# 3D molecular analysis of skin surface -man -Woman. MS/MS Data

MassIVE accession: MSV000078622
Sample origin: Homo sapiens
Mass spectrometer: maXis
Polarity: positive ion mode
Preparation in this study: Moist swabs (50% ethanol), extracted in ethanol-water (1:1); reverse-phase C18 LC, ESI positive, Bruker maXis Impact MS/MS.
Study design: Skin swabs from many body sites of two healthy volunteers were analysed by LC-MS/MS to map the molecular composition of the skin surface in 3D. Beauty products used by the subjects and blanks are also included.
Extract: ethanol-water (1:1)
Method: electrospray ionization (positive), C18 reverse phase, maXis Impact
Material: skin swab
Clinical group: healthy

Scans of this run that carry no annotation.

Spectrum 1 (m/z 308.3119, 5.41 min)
151.0804 ... 100%; 211.1646 ... 95%; 165.1299 ... 90%; 171.1161 ... 90%; 130.0854 ... 88%; 276.0387 ... 88%; 265.1414 ... 86%; 225.1482 ... 83%; 286.1008 ... 83%; 97.1138 ... 81%;
106.0716 ... 78%; 179.1135 ... 78%; 141.0925 ... 72%; 267.0861 ... 72%; 99.0809 ... 67%; 219.0193 ... 67%; 269.1455 ... 67%; 245.1537 ... 62%; 273.2033 ... 62%; 292.2021 ... 62%;
289.2500 ... 59%; 223.1044 ... 57%; 245.1911 ... 52%; 275.0939 ... 50%; 221.0522 ... 41%; 223.1342 ... 21%; 293.2168 ... 16%

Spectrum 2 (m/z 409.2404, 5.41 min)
347.2200 ... 100%; 351.1768 ... 90%; 95.0830 ... 86%; 339.1097 ... 84%; 391.2061 ... 83%; 364.1927 ... 81%; 343.1382 ... 79%; 407.2018 ... 79%; 332.1644 ... 78%; 214.0984 ... 76%;
407.7358 ... 76%; 333.1735 ... 74%; 249.1489 ... 72%; 352.2779 ... 72%; 392.2459 ... 72%; 172.1799 ... 71%; 209.0472 ... 71%; 407.2458 ... 71%; 255.0894 ... 69%; 406.7398 ... 69%;
227.1324 ... 64%; 237.1254 ... 64%; 135.0505 ... 62%; 353.0627 ... 60%; 323.2053 ... 59%; 403.2315 ... 59%; 331.2402 ... 57%; 373.2285 ... 57%

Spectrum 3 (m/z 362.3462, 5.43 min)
344.3221 ... 100%; 347.2303 ... 56%; 251.1319 ... 50%; 305.1643 ... 50%; 318.1485 ... 47%; 161.0358 ... 43%; 255.2325 ... 43%; 109.1041 ... 41%; 217.1932 ... 39%; 181.1167 ... 38%;
163.0752 ... 38%; 324.2868 ... 38%; 184.0234 ... 37%; 319.2214 ... 37%; 305.1122 ... 36%; 353.1899 ... 35%; 257.1277 ... 33%; 299.8203 ... 30%; 345.3130 ... 29%; 324.3119 ... 29%;
360.3128 ... 29%; 326.3219 ... 28%; 288.0870 ... 27%; 279.1988 ... 26%; 327.2969 ... 25%; 345.2834 ... 25%; 308.1649 ... 22%; 329.2801 ... 21%

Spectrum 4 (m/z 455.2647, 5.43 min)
225.0408 ... 100%; 241.1693 ... 97%; 453.2881 ... 88%; 252.0915 ... 81%; 339.2381 ... 81%; 452.2689 ... 81%; 111.0123 ... 73%; 223.1015 ... 73%; 413.2635 ... 73%; 439.2025 ... 73%;
361.6740 ... 67%; 449.2563 ... 66%; 181.0202 ... 64%; 209.1566 ... 62%; 370.2167 ... 61%; 435.3199 ... 61%; 343.2415 ... 58%; 409.3086 ... 58%; 291.2233 ... 56%; 370.9676 ... 56%;
183.9964 ... 55%; 352.2070 ... 53%; 107.0332 ... 52%; 363.1407 ... 52%; 322.2758 ... 50%; 453.2392 ... 50%; 147.0834 ... 48%; 407.2337 ... 48%

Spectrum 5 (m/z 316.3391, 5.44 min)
227.0604 ... 100%; 274.7607 ... 95%; 230.1506 ... 87%; 121.0662 ... 85%; 300.2925 ... 85%; 273.2256 ... 82%; 298.3094 ... 80%; 296.2507 ... 75%; 297.1317 ... 75%; 123.1155 ... 69%;
244.0986 ... 64%; 181.1943 ... 61%; 280.2572 ... 56%; 305.2408 ... 52%; 301.2265 ... 51%

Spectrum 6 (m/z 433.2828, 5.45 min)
237.1486 ... 100%; 323.1479 ... 72%; 135.0504 ... 64%; 134.0923 ... 62%; 135.0838 ... 60%; 377.2955 ... 60%; 291.1144 ... 53%; 257.1052 ... 51%; 107.0476 ... 49%; 239.1511 ... 48%;
431.2428 ... 48%; 433.2868 ... 47%; 245.1412 ... 46%; 395.1045 ... 45%; 125.0963 ... 44%; 151.0852 ... 44%; 238.1484 ... 43%; 431.2066 ... 43%; 136.0838 ... 41%; 248.0976 ... 41%;
376.2216 ... 40%; 415.2644 ... 40%; 229.1131 ... 39%; 272.1311 ... 39%; 397.2117 ... 39%; 398.2000 ... 38%; 259.2797 ... 36%; 277.1805 ... 36%

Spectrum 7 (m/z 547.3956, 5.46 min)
545.2764 ... 100%; 545.3348 ... 99%; 177.1109 ... 76%; 263.1360 ... 74%; 529.3004 ... 74%; 532.2255 ... 72%; 291.0394 ... 70%; 521.0004 ... 70%; 516.7031 ... 68%; 425.6783 ... 66%;
251.0592 ... 65%; 429.2785 ... 65%; 227.0753 ... 64%; 206.7831 ... 62%; 545.4296 ... 62%; 263.1134 ... 61%; 320.1926 ... 61%; 188.9174 ... 59%; 181.0844 ... 57%; 218.0914 ... 57%;
540.7622 ... 57%; 339.1169 ... 55%; 397.2950 ... 55%; 507.2067 ... 55%; 198.2198 ... 54%; 105.0719 ... 53%; 240.1472 ... 53%; 97.0707 ... 51%

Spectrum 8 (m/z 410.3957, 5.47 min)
400.2036 ... 100%; 366.7017 ... 96%; 395.2862 ... 96%; 154.0199 ... 89%; 166.0696 ... 87%; 363.2003 ... 87%; 119.0837 ... 82%; 292.2018 ... 82%; 322.8222 ... 82%; 407.8639 ... 82%;
289.8863 ... 80%; 311.1797 ... 79%; 94.0186 ... 77%; 253.9937 ... 77%; 371.2315 ... 73%; 393.2867 ... 73%; 227.2041 ... 71%; 345.2718 ... 71%; 219.2154 ... 70%; 336.2313 ... 70%;
363.6935 ... 70%; 392.3242 ... 70%; 227.0601 ... 68%; 121.0988 ... 66%; 242.1124 ... 64%; 376.3217 ... 64%; 408.2489 ... 64%; 408.3302 ... 64%

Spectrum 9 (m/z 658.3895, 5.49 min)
655.4169 ... 100%; 332.3236 ... 85%; 478.1702 ... 83%; 295.2065 ... 80%; 199.1285 ... 78%; 487.3481 ... 77%; 121.0682 ... 75%; 309.1854 ... 75%; 422.1828 ... 75%; 435.1116 ... 71%;
483.2971 ... 71%; 227.1231 ... 70%; 255.1781 ... 67%; 556.2680 ... 65%; 199.0751 ... 62%; 254.1745 ... 61%; 541.2756 ... 61%; 655.3843 ... 61%; 140.0754 ... 59%; 162.0929 ... 59%;
362.8856 ... 59%; 469.9247 ... 59%; 645.3008 ... 59%; 319.1889 ... 58%; 176.0265 ... 57%; 457.3058 ... 57%; 600.3463 ... 57%; 621.4072 ... 57%

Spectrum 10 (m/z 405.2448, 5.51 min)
232.0625 ... 100%; 221.0403 ... 98%; 381.2137 ... 98%; 119.0882 ... 94%; 403.2433 ... 94%; 95.0578 ... 92%; 197.8165 ... 90%; 217.1403 ... 85%; 337.1052 ... 85%; 347.1791 ... 85%;
249.1457 ... 83%; 311.1273 ... 81%; 359.2066 ... 79%; 275.9262 ... 77%; 305.1015 ... 77%; 307.2361 ... 77%; 367.2591 ... 77%; 165.1273 ... 75%; 172.1381 ... 73%; 304.1568 ... 71%;
149.8573 ... 69%; 338.1136 ... 69%; 403.1834 ... 69%; 211.0922 ... 67%; 281.1772 ... 65%; 342.2354 ... 65%; 376.4610 ... 65%; 388.2868 ... 62%

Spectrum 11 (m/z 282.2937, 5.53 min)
225.1810 ... 100%; 239.2014 ... 96%; 252.2656 ... 96%; 177.1665 ... 94%; 266.2729 ... 94%; 277.7473 ... 85%; 145.9680 ... 83%; 122.1062 ... 79%; 195.0969 ... 75%; 204.0990 ... 71%;
264.2607 ... 71%; 263.1651 ... 69%; 141.8760 ... 67%; 221.1882 ... 65%; 136.1163 ... 58%; 214.7773 ... 56%; 148.9840 ... 52%; 265.2483 ... 44%; 207.1266 ... 40%; 248.8442 ... 21%;
146.9409 ... 17%

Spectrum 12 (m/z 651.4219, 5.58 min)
337.1053 ... 100%; 463.2813 ... 94%; 338.1051 ... 62%; 339.2491 ... 51%; 649.3250 ... 40%; 464.2852 ... 39%; 247.0958 ... 33%; 251.0941 ... 33%; 117.0427 ... 31%; 268.0888 ... 29%;
406.8885 ... 29%; 134.1155 ... 29%; 609.7802 ... 29%; 649.3600 ... 28%; 133.0666 ... 27%; 400.4870 ... 27%; 305.2895 ... 27%; 354.2866 ... 27%; 465.2736 ... 27%; 563.3553 ... 27%;
123.0361 ... 26%; 382.2949 ... 26%; 413.2840 ... 26%; 433.2674 ... 26%; 636.3950 ... 26%; 175.1065 ... 26%; 421.2925 ... 26%; 438.8730 ... 26%

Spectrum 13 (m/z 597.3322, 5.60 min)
337.2717 ... 100%; 338.2839 ... 31%; 595.3142 ... 16%; 597.3351 ... 12%; 95.0869 ... 11%; 580.6796 ... 10%; 213.0542 ... 10%; 232.1292 ... 9%; 329.9339 ... 9%; 337.1227 ... 9%;
479.9086 ... 9%; 311.0852 ... 8%; 338.2161 ... 8%; 91.0573 ... 8%; 325.1544 ... 8%; 206.8203 ... 8%; 311.1226 ... 8%; 462.2690 ... 8%; 173.0244 ... 7%; 505.1428 ... 7%;
331.3524 ... 7%; 428.0013 ... 7%; 167.0406 ... 7%; 169.0813 ... 7%; 283.2333 ... 7%; 323.1981 ... 7%; 329.1282 ... 7%; 418.9713 ... 7%

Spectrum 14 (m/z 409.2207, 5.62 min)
407.2401 ... 100%; 360.6714 ... 73%; 310.1451 ... 65%; 127.0773 ... 60%; 209.1162 ... 60%; 407.1816 ... 59%; 137.0606 ... 58%; 353.1260 ... 57%; 143.9911 ... 55%; 394.2544 ... 55%;
135.1151 ... 51%; 293.1927 ... 51%; 319.1820 ... 51%; 312.1319 ... 50%; 167.0148 ... 49%; 190.9222 ... 49%; 275.8501 ... 49%; 207.9580 ... 48%; 300.6855 ... 48%; 145.0198 ... 46%;
285.2194 ... 46%; 193.1283 ... 45%; 139.0763 ... 44%; 228.2764 ... 44%; 406.7315 ... 43%; 281.0738 ... 42%; 287.1418 ... 42%; 391.2295 ... 42%

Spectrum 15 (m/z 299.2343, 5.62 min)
167.1074 ... 100%; 282.2836 ... 100%; 247.2363 ... 98%; 109.1040 ... 94%; 117.0727 ... 90%; 231.9927 ... 88%; 97.0687 ... 85%; 284.2993 ... 81%; 274.6978 ... 79%; 281.2139 ... 77%;
235.1741 ... 75%; 282.0589 ... 73%; 123.1154 ... 69%; 227.0573 ... 69%; 247.1925 ... 69%; 110.0957 ... 65%; 254.2858 ... 65%; 110.9451 ... 63%; 195.1243 ... 63%; 178.9616 ... 62%;
239.2444 ... 62%; 162.0449 ... 60%; 127.8592 ... 52%; 237.1222 ... 52%; 257.2552 ... 52%; 245.1474 ... 42%; 121.1011 ... 37%; 167.0225 ... 37%

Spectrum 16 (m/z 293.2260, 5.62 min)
160.1333 ... 100%; 291.1970 ... 22%; 136.8976 ... 21%; 248.1634 ... 19%; 140.1155 ... 15%; 189.1363 ... 15%; 273.2155 ... 14%; 273.1892 ... 14%; 161.1418 ... 13%; 202.9491 ... 13%;
248.2104 ... 13%; 162.0981 ... 12%; 124.9150 ... 12%; 143.0803 ... 11%; 116.8661 ... 11%; 206.0254 ... 9%; 231.0389 ... 4%; 267.1607 ... 3%; 248.2543 ... 2%

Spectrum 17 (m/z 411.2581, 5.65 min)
409.2237 ... 100%; 402.0968 ... 95%; 364.2097 ... 86%; 208.1501 ... 82%; 169.0991 ... 80%; 291.1582 ... 77%; 321.7824 ... 73%; 311.0426 ... 71%; 405.0071 ... 70%; 406.3098 ... 68%;
275.1958 ... 64%; 143.1040 ... 62%; 365.3804 ... 62%; 375.2375 ... 62%; 255.1049 ... 61%; 309.1048 ... 61%; 367.1781 ... 59%; 367.2544 ... 59%; 350.3414 ... 55%; 370.0360 ... 55%;
388.2824 ... 50%; 339.1275 ... 46%; 164.9865 ... 45%; 389.1927 ... 39%; 408.8289 ... 37%; 266.9198 ... 36%; 274.7997 ... 30%; 311.1269 ... 29%

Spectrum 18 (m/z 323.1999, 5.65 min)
190.0733 ... 100%; 104.1050 ... 96%; 278.2248 ... 94%; 182.1194 ... 85%; 292.1574 ... 74%; 321.1704 ... 74%; 267.2743 ... 72%; 261.1799 ... 70%; 285.2998 ... 70%; 133.0847 ... 69%;
304.2224 ... 67%; 179.0466 ... 65%; 321.2686 ... 65%; 285.2696 ... 63%; 289.1480 ... 61%; 156.0393 ... 56%; 95.0868 ... 50%; 305.9708 ... 39%; 186.9556 ... 30%

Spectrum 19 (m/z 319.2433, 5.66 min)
299.1666 ... 100%; 317.1796 ... 71%; 236.1056 ... 67%; 217.0696 ... 56%; 260.1774 ... 55%; 270.1221 ... 55%; 178.0070 ... 54%; 282.2558 ... 53%; 317.1205 ... 50%; 237.0300 ... 46%;
317.2363 ... 44%; 119.0859 ... 43%; 130.0534 ... 43%; 153.0877 ... 43%; 180.1721 ... 43%; 317.6973 ... 43%; 165.1297 ... 42%; 160.1352 ... 40%; 317.2080 ... 40%; 317.2753 ... 34%;
317.3189 ... 34%; 107.0680 ... 29%; 312.9725 ... 22%; 137.8537 ... 19%; 270.7668 ... 19%; 247.9563 ... 17%; 243.7470 ... 10%

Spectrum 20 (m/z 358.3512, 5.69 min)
322.3086 ... 100%; 323.3053 ... 56%; 183.1388 ... 49%; 340.3146 ... 41%; 171.1499 ... 41%; 263.9954 ... 40%; 109.0977 ... 39%; 323.2374 ... 39%; 207.0980 ... 38%; 298.1924 ... 38%;
278.1487 ... 36%; 341.3377 ... 36%; 83.9694 ... 36%; 209.0069 ... 34%; 326.3181 ... 34%; 338.3550 ... 34%; 292.3058 ... 34%; 242.0569 ... 32%; 256.2674 ... 32%; 287.2126 ... 31%;
337.1554 ... 31%; 293.3086 ... 30%; 356.2744 ... 30%; 299.2173 ... 29%; 301.1758 ... 29%; 356.3044 ... 29%; 322.3363 ... 29%; 201.1642 ... 28%

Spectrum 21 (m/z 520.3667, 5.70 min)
184.0730 ... 100%; 275.1334 ... 46%; 420.1818 ... 32%; 462.1234 ... 31%; 440.3206 ... 29%; 232.9364 ... 28%; 337.2739 ... 26%; 361.2235 ... 25%; 207.1352 ... 25%; 264.2348 ... 25%;
118.9188 ... 24%; 209.0932 ... 24%; 386.7002 ... 24%; 337.1043 ... 24%; 461.2896 ... 24%; 120.0500 ... 23%; 131.0039 ... 23%; 154.0373 ... 23%; 499.3136 ... 23%; 315.1912 ... 22%;
326.2102 ... 22%; 471.2677 ... 22%; 346.1416 ... 21%; 459.2787 ... 21%; 492.2990 ... 21%; 503.3221 ... 21%; 301.2069 ... 20%; 245.2305 ... 20%

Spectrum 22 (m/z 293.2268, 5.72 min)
160.1352 ... 100%; 177.1413 ... 40%; 266.7672 ... 38%; 129.0727 ... 34%; 153.0878 ... 32%; 223.1350 ... 32%; 257.1945 ... 31%; 96.0538 ... 31%; 291.2037 ... 29%; 205.1178 ... 28%;
161.0963 ... 26%; 226.1855 ... 25%; 238.1591 ... 25%; 120.1198 ... 25%; 275.2266 ... 25%; 273.2206 ... 24%; 227.9668 ... 23%; 275.1989 ... 22%; 284.1886 ... 22%; 129.0523 ... 20%;
162.1285 ... 20%; 161.1367 ... 19%; 163.1107 ... 19%; 91.0553 ... 17%; 103.0520 ... 13%; 274.1242 ... 7%; 135.9422 ... 6%; 150.0888 ... 3%

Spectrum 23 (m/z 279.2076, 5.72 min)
249.1394 ... 100%; 271.0521 ... 97%; 277.1738 ... 85%; 203.9426 ... 81%; 277.2329 ... 80%; 91.0553 ... 75%; 189.1694 ... 75%; 175.1485 ... 71%; 189.0515 ... 71%; 95.8880 ... 69%;
123.1173 ... 59%; 240.9991 ... 58%; 100.1335 ... 56%; 277.1340 ... 51%; 259.1739 ... 41%; 185.0587 ... 36%; 233.7511 ... 32%; 234.0767 ... 22%; 97.1138 ... 14%; 272.7420 ... 10%

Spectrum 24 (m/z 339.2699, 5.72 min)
337.1063 ... 100%; 279.1932 ... 77%; 280.1937 ... 58%; 221.0314 ... 56%; 237.1007 ... 53%; 243.0393 ... 53%; 183.0715 ... 52%; 281.1839 ... 50%; 293.1723 ... 50%; 301.1654 ... 48%;
181.0522 ... 47%; 319.1934 ... 47%; 337.1624 ... 47%; 88.0778 ... 42%; 299.1709 ... 42%; 317.1693 ... 40%; 293.2404 ... 39%; 174.9352 ... 36%; 337.2760 ... 35%; 303.0090 ... 33%;
337.7403 ... 33%; 259.1643 ... 32%; 275.1927 ... 30%; 321.2368 ... 29%; 200.0705 ... 18%; 265.2094 ... 18%; 222.0859 ... 16%; 287.1822 ... 16%

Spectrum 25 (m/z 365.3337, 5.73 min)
244.8950 ... 100%; 229.0739 ... 97%; 245.1879 ... 89%; 273.1234 ... 87%; 190.1448 ... 79%; 111.0562 ... 74%; 254.9050 ... 74%; 332.7593 ... 72%; 256.1679 ... 71%; 109.1019 ... 69%;
149.0933 ... 67%; 116.0479 ... 66%; 209.0414 ... 66%; 228.0569 ... 64%; 327.2318 ... 64%; 363.2460 ... 64%; 294.6871 ... 62%; 193.0150 ... 59%; 341.8563 ... 57%; 203.1136 ... 56%;
349.2326 ... 49%; 363.2043 ... 48%; 347.2495 ... 46%; 117.8967 ... 44%; 326.0162 ... 43%; 205.9055 ... 41%; 291.1891 ... 41%; 363.1360 ... 38%

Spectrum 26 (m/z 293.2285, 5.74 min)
160.1351 ... 100%; 291.1915 ... 52%; 151.1120 ... 43%; 249.1988 ... 29%; 133.0985 ... 28%; 161.1423 ... 28%; 291.1209 ... 26%; 291.2296 ... 26%; 222.0294 ... 25%; 223.1368 ... 25%;
158.1194 ... 24%; 162.1360 ... 24%; 258.1910 ... 24%; 272.8141 ... 24%; 275.2013 ... 24%; 107.0845 ... 24%; 142.1249 ... 22%; 177.1292 ... 22%; 273.2186 ... 22%; 139.0104 ... 22%;
264.1989 ... 21%; 275.1628 ... 21%; 291.1481 ... 21%; 231.2111 ... 19%; 175.1431 ... 17%; 265.0827 ... 17%; 131.0038 ... 16%; 138.0875 ... 16%

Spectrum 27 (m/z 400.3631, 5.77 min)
281.2482 ... 100%; 282.2786 ... 95%; 271.2173 ... 65%; 107.0846 ... 45%; 398.3262 ... 45%; 102.0865 ... 44%; 243.2347 ... 42%; 354.2712 ... 41%; 141.0948 ... 39%; 246.1204 ... 35%;
398.2077 ... 35%; 219.2125 ... 35%; 277.1406 ... 35%; 313.2192 ... 34%; 268.1569 ... 33%; 370.2621 ... 32%; 357.1425 ... 32%; 346.1747 ... 30%; 339.2487 ... 29%; 340.8597 ... 29%;
211.0516 ... 28%; 207.1122 ... 27%; 381.2717 ... 27%; 327.1849 ... 26%; 350.9640 ... 26%; 203.1022 ... 25%; 367.2165 ... 25%; 127.0907 ... 24%

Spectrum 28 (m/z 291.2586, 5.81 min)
231.2055 ... 100%; 141.0988 ... 72%; 223.1949 ... 72%; 123.1199 ... 59%; 107.0862 ... 55%; 95.0845 ... 54%; 135.1183 ... 54%; 119.0861 ... 52%; 165.1274 ... 52%; 147.1148 ... 50%;
206.0113 ... 49%; 124.1201 ... 48%; 150.1377 ... 48%; 149.1338 ... 46%; 160.1336 ... 46%; 289.1655 ... 46%; 232.2082 ... 44%; 83.0148 ... 43%; 121.1053 ... 43%; 161.1344 ... 41%;
176.1456 ... 41%; 214.9933 ... 41%; 169.0555 ... 40%; 265.9360 ... 40%; 232.1384 ... 39%; 207.1497 ... 38%; 163.1438 ... 35%; 98.0969 ... 34%

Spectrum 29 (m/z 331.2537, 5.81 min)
271.2007 ... 100%; 237.2246 ... 46%; 313.1712 ... 43%; 202.1761 ... 41%; 329.2656 ... 41%; 203.0627 ... 36%; 288.0935 ... 36%; 272.2108 ... 33%; 265.1156 ... 33%; 294.1274 ... 33%;
329.2242 ... 32%; 141.0926 ... 31%; 107.8460 ... 29%; 136.0654 ... 29%; 239.1123 ... 29%; 219.2128 ... 27%; 301.1898 ... 27%; 291.2097 ... 25%; 313.2724 ... 24%; 315.1915 ... 24%;
105.0434 ... 21%; 316.0188 ... 21%; 259.0140 ... 20%; 312.2693 ... 19%; 290.1816 ... 16%; 188.2125 ... 10%; 188.8300 ... 10%; 119.0644 ... 9%

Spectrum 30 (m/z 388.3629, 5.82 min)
269.2500 ... 100%; 308.6682 ... 53%; 163.0422 ... 50%; 345.1873 ... 50%; 339.7808 ... 50%; 227.0665 ... 49%; 248.1323 ... 48%; 370.7644 ... 46%; 271.2129 ... 42%; 301.1691 ... 39%;
369.1759 ... 38%; 133.0253 ... 37%; 350.1894 ... 37%; 386.7475 ... 37%; 208.1017 ... 36%; 270.2567 ... 36%; 327.2501 ... 36%; 237.1591 ... 34%; 369.2753 ... 34%; 277.0978 ... 33%;
348.1738 ... 32%; 207.1382 ... 31%; 221.1499 ... 31%; 261.2350 ... 31%; 331.2475 ... 30%; 306.1594 ... 29%; 386.3680 ... 29%; 270.1815 ... 25%

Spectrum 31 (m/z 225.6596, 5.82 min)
171.1084 ... 100%; 182.0767 ... 100%; 204.1105 ... 91%; 130.9995 ... 85%; 162.1084 ... 85%; 129.1135 ... 83%; 191.1837 ... 81%; 169.0788 ... 80%; 190.1011 ... 80%; 165.1555 ... 78%;
200.0172 ... 72%; 210.1566 ... 72%; 97.9905 ... 69%; 139.9649 ... 63%; 223.2042 ... 61%; 186.9642 ... 44%; 207.1297 ... 33%; 209.1221 ... 28%; 142.0302 ... 9%

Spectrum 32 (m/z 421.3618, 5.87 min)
419.2703 ... 100%; 351.1696 ... 64%; 239.0877 ... 61%; 101.0978 ... 60%; 167.0510 ... 57%; 153.0880 ... 55%; 359.2597 ... 54%; 393.1847 ... 53%; 406.3387 ... 53%; 163.0702 ... 52%;
326.1674 ... 52%; 385.2618 ... 51%; 373.1595 ... 49%; 285.7107 ... 48%; 329.1502 ... 48%; 375.7628 ... 46%; 176.1510 ... 45%; 363.1440 ... 45%; 403.2997 ... 45%; 239.1339 ... 43%;
268.0497 ... 43%; 135.1153 ... 42%; 356.1208 ... 42%; 297.0254 ... 41%; 295.1967 ... 40%; 363.3299 ... 40%; 377.3577 ... 40%; 355.1562 ... 39%

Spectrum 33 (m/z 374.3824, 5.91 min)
317.1201 ... 100%; 242.1067 ... 95%; 327.6680 ... 95%; 301.1866 ... 93%; 283.2705 ... 87%; 293.1965 ... 87%; 228.0993 ... 84%; 255.1372 ... 84%; 372.3205 ... 84%; 138.0972 ... 80%;
75.9846 ... 76%; 328.9265 ... 76%; 315.1917 ... 75%; 221.9972 ... 73%; 235.1073 ... 73%; 247.7282 ... 73%; 201.1560 ... 69%; 311.1908 ... 65%; 313.3325 ... 65%; 372.1723 ... 65%;
372.3681 ... 65%; 255.2359 ... 62%; 155.1064 ... 60%; 358.1404 ... 56%; 187.1140 ... 55%; 359.2523 ... 53%; 328.1906 ... 47%; 355.3101 ... 42%

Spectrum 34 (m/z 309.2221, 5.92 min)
291.1987 ... 100%; 307.1883 ... 40%; 165.0908 ... 32%; 292.1975 ... 27%; 293.2089 ... 23%; 262.1527 ... 23%; 307.1235 ... 22%; 179.0630 ... 21%; 247.0521 ... 20%; 171.0018 ... 20%;
268.1573 ... 19%; 259.2448 ... 18%; 107.0848 ... 18%; 151.1123 ... 18%; 265.9913 ... 17%; 123.0494 ... 17%; 165.0643 ... 17%; 193.1255 ... 16%; 307.2316 ... 16%; 225.1036 ... 15%;
125.0978 ... 15%; 225.1395 ... 14%; 250.8168 ... 14%; 247.8598 ... 12%; 286.8320 ... 12%; 190.8730 ... 12%; 217.2021 ... 11%; 164.9843 ... 10%

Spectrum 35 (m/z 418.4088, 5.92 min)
312.3311 ... 100%; 131.1613 ... 67%; 379.6770 ... 67%; 362.2118 ... 59%; 219.0980 ... 58%; 416.2266 ... 58%; 250.1333 ... 52%; 241.1539 ... 50%; 165.0917 ... 49%; 236.1367 ... 49%;
313.9845 ... 49%; 374.2214 ... 49%; 377.6671 ... 49%; 398.2738 ... 48%; 281.2043 ... 47%; 368.1746 ... 47%; 190.1451 ... 46%; 230.1024 ... 45%; 139.1163 ... 41%; 331.6679 ... 41%;
399.1978 ... 41%; 313.3360 ... 40%; 315.0327 ... 40%; 386.8964 ... 40%; 229.1465 ... 39%; 307.8507 ... 38%; 382.2912 ... 38%; 393.1256 ... 38%

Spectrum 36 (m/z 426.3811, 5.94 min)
308.2914 ... 100%; 307.2605 ... 59%; 226.1047 ... 58%; 394.2172 ... 58%; 125.0974 ... 53%; 330.1868 ... 49%; 137.1351 ... 42%; 98.0633 ... 41%; 331.7762 ... 40%; 239.0506 ... 39%;
424.2811 ... 39%; 423.0831 ... 38%; 261.1834 ... 37%; 402.6880 ... 36%; 244.0891 ... 34%; 371.1589 ... 34%; 387.1269 ... 34%; 211.1471 ... 33%; 334.1766 ... 33%; 347.1679 ... 33%;
401.1520 ... 30%; 310.2958 ... 29%; 183.1388 ... 28%; 207.1409 ... 28%; 225.0735 ... 27%; 203.1845 ... 27%; 405.1638 ... 26%; 406.2862 ... 23%

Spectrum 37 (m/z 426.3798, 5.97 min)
283.8931 ... 100%; 252.7582 ... 98%; 91.0495 ... 96%; 357.1309 ... 96%; 371.2889 ... 86%; 193.1254 ... 85%; 259.1608 ... 85%; 273.1856 ... 85%; 199.9802 ... 83%; 240.9834 ... 83%;
393.0734 ... 83%; 424.3382 ... 81%; 109.1018 ... 79%; 424.2679 ... 79%; 351.1464 ... 77%; 392.1625 ... 77%; 135.0780 ... 75%; 165.1245 ... 75%; 221.0755 ... 75%; 237.1127 ... 75%;
100.0757 ... 73%; 297.2374 ... 73%; 383.1624 ... 69%; 409.3199 ... 69%; 195.1384 ... 67%; 384.1875 ... 67%; 408.8087 ... 67%; 209.1217 ... 63%

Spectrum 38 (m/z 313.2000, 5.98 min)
298.3082 ... 100%; 151.1462 ... 60%; 219.1358 ... 60%; 233.2309 ... 59%; 221.0371 ... 58%; 255.1121 ... 57%; 150.0643 ... 55%; 250.2272 ... 54%; 293.1686 ... 54%; 114.0626 ... 53%;
91.0597 ... 51%; 145.8957 ... 51%; 189.1662 ... 51%; 296.2998 ... 51%; 311.2491 ... 51%; 246.0766 ... 49%; 298.2437 ... 49%; 99.0550 ... 47%; 123.1109 ... 47%; 141.0049 ... 47%;
143.0255 ... 47%; 159.0140 ... 47%; 195.0940 ... 47%; 264.0599 ... 47%; 311.2042 ... 47%; 185.1262 ... 46%; 147.0783 ... 44%; 229.0500 ... 44%

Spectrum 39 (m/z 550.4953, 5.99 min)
141.0876 ... 100%; 547.3589 ... 69%; 548.3647 ... 63%; 357.1518 ... 57%; 547.3430 ... 55%; 338.1901 ... 54%; 400.3764 ... 50%; 146.1169 ... 49%; 175.1115 ... 48%; 217.1225 ... 46%;
227.1231 ... 45%; 312.3251 ... 44%; 408.1733 ... 44%; 318.1977 ... 43%; 393.2234 ... 42%; 428.2109 ... 42%; 542.8555 ... 41%; 406.1454 ... 40%; 423.2588 ... 40%; 461.1439 ... 40%;
525.2968 ... 40%; 405.2636 ... 39%; 482.2083 ... 39%; 227.1620 ... 38%; 460.1487 ... 38%; 489.3226 ... 38%; 511.3560 ... 38%; 335.2176 ... 37%

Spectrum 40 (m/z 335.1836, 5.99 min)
183.1845 ... 100%; 264.7038 ... 92%; 264.9240 ... 87%; 291.1630 ... 85%; 201.0963 ... 83%; 210.0870 ... 80%; 133.0916 ... 77%; 317.1265 ... 75%; 115.0360 ... 73%; 238.1804 ... 73%;
277.2166 ... 73%; 289.1752 ... 73%; 261.1767 ... 65%; 333.1585 ... 65%; 225.1061 ... 62%; 248.1381 ... 58%; 276.0052 ... 58%; 277.1305 ... 55%; 333.2130 ... 50%; 273.1890 ... 48%;
333.3183 ... 48%; 333.3801 ... 18%; 261.8268 ... 10%

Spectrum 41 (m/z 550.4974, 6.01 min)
547.3609 ... 100%; 146.1208 ... 68%; 199.1258 ... 42%; 508.4941 ... 42%; 520.8732 ... 40%; 339.2268 ... 37%; 207.1381 ... 36%; 388.2515 ... 36%; 102.0886 ... 35%; 139.0692 ... 35%;
241.1598 ... 35%; 348.2329 ... 35%; 548.3384 ... 35%; 232.1382 ... 34%; 95.0907 ... 33%; 268.3022 ... 33%; 312.3218 ... 33%; 444.4032 ... 33%; 237.1130 ... 32%; 437.6728 ... 32%;
369.1909 ... 31%; 174.0283 ... 30%; 227.1172 ... 30%; 249.1456 ... 29%; 372.2140 ... 29%; 543.7559 ... 29%; 355.1541 ... 28%; 548.4343 ... 28%

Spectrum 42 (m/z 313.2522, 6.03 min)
311.1659 ... 100%; 219.0594 ... 92%; 296.3327 ... 79%; 177.1586 ... 74%; 178.1745 ... 74%; 237.2325 ... 74%; 264.1475 ... 70%; 281.1439 ... 70%; 277.2169 ... 67%; 158.0370 ... 63%;
223.2114 ... 62%; 155.1260 ... 60%; 217.1931 ... 60%; 207.8806 ... 59%; 294.1920 ... 59%; 295.1753 ... 59%; 297.2104 ... 56%; 199.0388 ... 55%; 271.1832 ... 52%; 259.1483 ... 48%;
213.0600 ... 45%; 257.1244 ... 45%; 211.0575 ... 44%; 271.1537 ... 42%; 279.2351 ... 40%; 223.1549 ... 37%; 213.0803 ... 34%; 202.0741 ... 31%

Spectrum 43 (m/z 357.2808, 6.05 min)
355.1439 ... 100%; 338.3406 ... 96%; 296.2958 ... 71%; 275.9263 ... 44%; 327.1529 ... 43%; 328.1799 ... 42%; 254.2383 ... 39%; 298.2303 ... 39%; 327.1133 ... 39%; 314.1747 ... 38%;
273.1401 ... 37%; 293.2113 ... 37%; 115.0383 ... 36%; 258.1275 ... 36%; 317.1589 ... 36%; 312.2060 ... 36%; 314.8524 ... 36%; 315.1802 ... 36%; 355.2536 ... 35%; 355.0774 ... 33%;
135.1129 ... 33%; 275.2061 ... 33%; 221.2239 ... 32%; 247.2490 ... 32%; 179.0576 ... 31%; 269.2565 ... 31%; 303.8689 ... 31%; 231.8019 ... 30%

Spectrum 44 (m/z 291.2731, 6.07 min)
142.1237 ... 100%; 236.9079 ... 57%; 238.1101 ... 57%; 123.0780 ... 51%; 263.1379 ... 50%; 260.0527 ... 48%; 271.2247 ... 44%; 140.0897 ... 41%; 289.1215 ... 40%; 133.0850 ... 38%;
261.0453 ... 38%; 161.0990 ... 37%; 272.9789 ... 35%; 199.1484 ... 34%; 142.9662 ... 31%; 289.1452 ... 31%; 273.2289 ... 30%; 287.8438 ... 29%; 203.1761 ... 26%; 160.1342 ... 25%;
228.9867 ... 20%; 271.9442 ... 17%; 234.2322 ... 14%; 272.0919 ... 14%; 289.2162 ... 12%; 189.8240 ... 7%

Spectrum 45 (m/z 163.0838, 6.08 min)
105.0365 ... 100%; 104.0098 ... 52%; 134.0947 ... 47%; 144.0772 ... 45%; 117.9595 ... 18%

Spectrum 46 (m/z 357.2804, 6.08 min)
163.0776 ... 100%; 269.2458 ... 63%; 256.2318 ... 52%; 245.1912 ... 51%; 295.2171 ... 49%; 286.9970 ... 45%; 299.1315 ... 45%; 337.2384 ... 45%; 299.8444 ... 44%; 149.1347 ... 42%;
191.0681 ... 42%; 99.0809 ... 41%; 338.3528 ... 41%; 299.1562 ... 40%; 296.2370 ... 38%; 314.1783 ... 38%; 169.1201 ... 37%; 315.3151 ... 36%; 327.1960 ... 36%; 342.3424 ... 36%;
173.0951 ... 35%; 309.1718 ... 33%; 339.3737 ... 33%; 317.1908 ... 32%; 355.3688 ... 30%; 238.1224 ... 29%; 291.2063 ... 29%; 311.9072 ... 29%

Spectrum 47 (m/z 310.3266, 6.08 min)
179.1082 ... 100%; 171.1006 ... 94%; 297.6842 ... 85%; 292.2940 ... 82%; 227.1024 ... 78%; 273.1861 ... 78%; 157.1028 ... 76%; 209.1190 ... 76%; 227.0694 ... 76%; 291.1995 ... 72%;
308.2137 ... 70%; 126.1637 ... 67%; 95.0889 ... 63%; 255.1217 ... 63%; 135.0482 ... 59%; 280.3071 ... 56%; 290.7480 ... 56%; 291.9199 ... 41%; 291.1248 ... 37%; 266.9690 ... 35%;
197.0253 ... 24%

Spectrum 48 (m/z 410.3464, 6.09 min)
371.1660 ... 100%; 196.0907 ... 62%; 130.9767 ... 60%; 204.1474 ... 57%; 275.1170 ... 56%; 263.1491 ... 50%; 243.1388 ... 46%; 408.7974 ... 46%; 346.2047 ... 45%; 275.2061 ... 43%;
351.1620 ... 43%; 239.1800 ... 42%; 351.1359 ... 41%; 253.2651 ... 40%; 312.1392 ... 39%; 372.1683 ... 38%; 393.3029 ... 38%; 357.6959 ... 37%; 259.2446 ... 36%; 105.0312 ... 35%;
327.1889 ... 34%; 370.1783 ... 34%; 405.9215 ... 33%; 299.2864 ... 32%; 405.9977 ... 30%; 340.3283 ... 27%; 147.1099 ... 19%; 407.2337 ... 19%

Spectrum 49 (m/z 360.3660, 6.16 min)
139.9883 ... 100%; 146.0112 ... 98%; 289.1828 ... 91%; 358.3375 ... 86%; 231.1174 ... 85%; 178.8152 ... 83%; 340.2721 ... 79%; 195.0663 ... 78%; 275.1464 ... 78%; 331.8740 ... 78%;
329.1497 ... 74%; 268.1178 ... 72%; 300.9443 ... 67%; 342.3273 ... 62%; 175.1484 ... 60%; 299.2654 ... 60%; 308.8811 ... 57%; 206.8889 ... 55%; 342.3715 ... 53%; 319.2672 ... 50%;
206.1310 ... 48%; 358.1490 ... 43%; 207.9522 ... 41%; 217.1431 ... 33%; 317.2082 ... 31%; 87.9359 ... 22%; 342.9719 ... 22%

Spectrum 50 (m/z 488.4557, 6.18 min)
365.1525 ... 100%; 364.6887 ... 74%; 191.1807 ... 68%; 359.6856 ... 67%; 240.9620 ... 63%; 457.2123 ... 63%; 167.1048 ... 60%; 444.1916 ... 60%; 427.3088 ... 59%; 486.3638 ... 58%;
236.9842 ... 56%; 173.0845 ... 54%; 356.2066 ... 54%; 442.1981 ... 54%; 425.3373 ... 53%; 437.0151 ... 53%; 242.1187 ... 51%; 293.0325 ... 51%; 298.2747 ... 51%; 341.1831 ... 51%;
371.1568 ... 51%; 163.0826 ... 49%; 187.0187 ... 49%; 396.2166 ... 49%; 404.1748 ... 49%; 486.8388 ... 49%; 338.3439 ... 48%; 111.0394 ... 47%

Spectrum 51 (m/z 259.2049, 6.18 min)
231.1659 ... 100%; 257.1006 ... 89%; 213.1483 ... 78%; 213.0628 ... 55%; 107.0887 ... 54%; 232.1654 ... 52%; 187.1681 ... 48%; 139.1114 ... 46%; 257.1243 ... 44%; 149.0981 ... 43%;
223.1785 ... 41%; 248.1132 ... 38%; 148.9937 ... 37%; 257.3030 ... 19%
